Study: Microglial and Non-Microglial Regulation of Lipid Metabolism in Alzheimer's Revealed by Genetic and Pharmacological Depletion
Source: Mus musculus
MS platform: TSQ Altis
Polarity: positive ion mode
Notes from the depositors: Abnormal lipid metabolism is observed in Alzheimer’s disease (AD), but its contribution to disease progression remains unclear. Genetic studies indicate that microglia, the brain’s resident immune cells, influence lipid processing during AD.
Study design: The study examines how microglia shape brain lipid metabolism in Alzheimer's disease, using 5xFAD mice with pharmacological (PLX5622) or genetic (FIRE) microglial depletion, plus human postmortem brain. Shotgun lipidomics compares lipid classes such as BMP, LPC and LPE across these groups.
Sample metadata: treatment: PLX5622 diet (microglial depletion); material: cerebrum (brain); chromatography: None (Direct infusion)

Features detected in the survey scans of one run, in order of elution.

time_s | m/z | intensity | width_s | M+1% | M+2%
724 | 595.4 | 2.2e5 | 134 | - | -
725 | 749.3 | 8.9e5 | 20 | - | -
725 | 860.6 | 4.1e5 | 184 | - | -
725 | 744.7 | 3.8e5 | 139 | - | -
725 | 894.5 | 2.5e5 | 203 | - | -
726 | 689.0 | 2.8e5 | 138 | - | -
726 | 871.2 | 2.8e5 | 142 | - | -
729 | 828.8 | 3.2e5 | 8 | - | -
729 | 828.2 | 2.8e5 | 8 | - | -
730 | 847.0 | 2.4e5 | 7 | - | -
731 | 934.7 | 2.3e5 | 16 | 75 | -
732 | 729.3 | 2.9e5 | 150 | - | -
732 | 868.2 | 2.6e5 | 17 | - | -
732 | 881.4 | 2.4e5 | 143 | - | -
733 | 719.5 | 3.1e5 | 32 | - | -
733 | 921.4 | 2.6e5 | 161 | - | -
733 | 983.8 | 2.3e5 | 11 | - | -
733 | 864.0 | 2.2e5 | 18 | - | -
734 | 851.9 | 2.4e5 | 8 | - | -
734 | 888.1 | 2.3e5 | 38 | - | -
734 | 872.2 | 2.2e5 | 30 | - | -
735 | 651.2 | 2.3e5 | 5 | - | -
736 | 900.9 | 2.4e5 | 8 | - | -
737 | 989.0 | 2.5e5 | 22 | 84 | -
737 | 869.9 | 2.4e5 | 25 | - | -
738 | 730.6 | 8.0e5 | 169 | - | -
738 | 687.1 | 3.6e5 | 36 | - | -
738 | 599.0 | 3.4e5 | 26 | - | -
738 | 691.2 | 3.2e5 | 13 | - | -
738 | 715.5 | 2.7e5 | 179 | - | -
738 | 720.7 | 2.5e5 | 143 | - | -
738 | 881.7 | 2.4e5 | 29 | - | -
738 | 942.8 | 2.3e5 | 198 | 89 | -
738 | 941.9 | 2.3e5 | 28 | - | -
739 | 899.6 | 4.9e5 | 183 | - | -
739 | 869.5 | 2.6e5 | 154 | - | -
739 | 689.3 | 2.6e5 | 23 | - | -
739 | 874.4 | 2.3e5 | 10 | - | -
740 | 716.1 | 2.4e5 | 30 | - | -
741 | 595.4 | 2.9e5 | 24 | - | -
741 | 688.4 | 2.8e5 | 22 | - | -
741 | 989.4 | 2.5e5 | 20 | - | -
742 | 601.2 | 2.6e5 | 23 | - | -
742 | 690.0 | 2.4e5 | 31 | - | -
743 | 897.1 | 2.7e5 | 12 | - | -
743 | 905.2 | 2.4e5 | 13 | 83 | -
744 | 896.7 | 3.3e5 | 20 | - | -
744 | 968.6 | 2.4e5 | 151 | - | -
744 | 970.2 | 2.3e5 | 33 | - | -
744 | 951.5 | 2.3e5 | 12 | - | -
744 | 859.3 | 2.3e5 | 18 | - | -
745 | 730.2 | 4.3e5 | 16 | - | -
745 | 825.6 | 3.6e5 | 44 | - | -
745 | 915.8 | 2.4e5 | 22 | - | -
746 | 874.8 | 2.9e5 | 172 | - | -
746 | 958.3 | 2.2e5 | 12 | - | -
747 | 894.9 | 2.7e5 | 19 | - | -
747 | 912.6 | 2.6e5 | 181 | - | -
747 | 727.1 | 2.4e5 | 10 | - | -
747 | 903.5 | 2.4e5 | 35 | - | -
747 | 593.4 | 2.3e5 | 209 | - | -
747 | 868.0 | 2.2e5 | 25 | - | -
748 | 827.0 | 3.6e5 | 21 | - | -
748 | 865.4 | 2.3e5 | 8 | - | -
749 | 748.7 | 1.1e6 | 14 | - | -
749 | 884.6 | 3.3e5 | 174 | - | -
749 | 653.8 | 3.1e5 | 9 | - | -
749 | 930.8 | 2.4e5 | 24 | - | -
750 | 978.6 | 2.3e5 | 26 | - | -
751 | 864.7 | 3.1e5 | 21 | - | -
751 | 824.1 | 3.1e5 | 11 | - | -
751 | 647.7 | 2.3e5 | 28 | - | -
752 | 980.8 | 2.5e5 | 16 | - | -
752 | 623.0 | 2.4e5 | 4 | - | -
753 | 898.0 | 2.5e5 | 18 | - | -
754 | 824.8 | 3.6e5 | 8 | - | -
755 | 746.5 | 1.1e6 | 19 | - | -
755 | 913.5 | 3.8e5 | 13 | - | -
755 | 871.3 | 2.5e5 | 17 | - | -
756 | 573.5 | 2.5e5 | 220 | - | -
757 | 869.5 | 2.5e5 | 12 | - | -
757 | 572.6 | 2.5e5 | 11 | - | -
758 | 735.1 | 8.0e5 | 7 | - | -
758 | 914.5 | 2.5e5 | 11 | - | -
759 | 712.0 | 3.0e5 | 9 | 59 | -
759 | 621.1 | 2.6e5 | 42 | - | -
759 | 969.9 | 2.5e5 | 7 | - | -
759 | 930.1 | 2.3e5 | 17 | - | -
759 | 955.5 | 2.2e5 | 21 | - | -
760 | 860.3 | 3.3e5 | 18 | - | -
760 | 830.8 | 3.2e5 | 10 | - | -
760 | 706.4 | 2.3e5 | 9 | - | -
761 | 896.1 | 2.4e5 | 6 | - | -
761 | 716.2 | 2.2e5 | 4 | - | -
762 | 745.0 | 3.1e5 | 19 | - | -
762 | 956.5 | 2.4e5 | 9 | - | -
762 | 575.5 | 2.3e5 | 34 | - | -
763 | 830.3 | 4.2e5 | 9 | - | -
763 | 827.9 | 3.1e5 | 9 | - | -
763 | 884.3 | 2.8e5 | 24 | - | -
